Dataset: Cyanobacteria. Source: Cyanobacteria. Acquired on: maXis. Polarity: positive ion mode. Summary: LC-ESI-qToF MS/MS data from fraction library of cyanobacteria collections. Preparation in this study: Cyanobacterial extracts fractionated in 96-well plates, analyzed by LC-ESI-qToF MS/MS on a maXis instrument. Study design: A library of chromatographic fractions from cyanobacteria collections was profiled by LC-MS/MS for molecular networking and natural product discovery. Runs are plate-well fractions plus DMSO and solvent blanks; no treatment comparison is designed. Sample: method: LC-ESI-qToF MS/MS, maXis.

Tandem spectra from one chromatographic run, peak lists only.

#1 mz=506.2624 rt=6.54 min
506.264=999
482.211=10
448.126=10
402.866=10
381.185=17
269.092=10
247.058=11
155.070=10
143.972=12
104.066=10

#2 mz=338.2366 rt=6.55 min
338.238=175
279.246=83
252.120=88
243.088=85
235.135=111
209.103=125
208.103=227
207.098=999
178.102=86
177.123=97

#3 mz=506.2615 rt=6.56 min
506.264=999
492.282=19
448.151=16
443.176=14
434.238=15
385.226=14
360.678=14
334.206=19
248.016=13
185.137=14

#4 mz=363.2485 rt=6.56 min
363.248=999
361.230=119
327.228=80
271.199=80
251.106=75
229.195=99
207.101=91
193.081=219
178.083=75
159.117=76

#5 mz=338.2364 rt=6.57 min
283.171=81
279.156=81
224.128=79
211.168=81
210.050=116
208.101=236
207.099=999
163.113=81
117.065=79
91.055=91

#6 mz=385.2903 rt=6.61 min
385.291=999
383.218=61
367.214=55
348.184=63
343.695=58
341.689=52
340.961=52
299.186=53
221.128=59
176.079=52

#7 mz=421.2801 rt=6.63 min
421.283=999
419.273=431
419.211=55
419.178=42
330.072=40
288.921=47
270.112=38
261.147=41
217.125=36
138.026=36

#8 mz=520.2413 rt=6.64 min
520.244=999
428.864=113
357.147=93
351.956=87
332.198=85
265.053=95
255.119=85
255.090=93
243.045=126
101.005=128

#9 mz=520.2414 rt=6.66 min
520.243=999
518.366=30
477.179=36
454.808=31
432.210=36
370.744=29
318.105=29
316.078=28
195.118=29
132.103=28

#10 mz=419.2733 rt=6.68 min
419.277=999
416.214=42
398.710=43
385.246=65
343.712=38
331.186=38
315.221=44
253.072=36
249.089=39
239.089=38

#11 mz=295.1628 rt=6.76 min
295.164=999
293.243=37
293.205=174
279.228=49
275.198=59
257.263=38
247.170=96
191.179=44
160.133=58
137.097=34

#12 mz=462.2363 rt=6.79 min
462.237=999
460.273=92
460.198=78
437.122=74
424.256=75
420.170=74
374.166=72
353.182=65
270.207=68
188.099=77
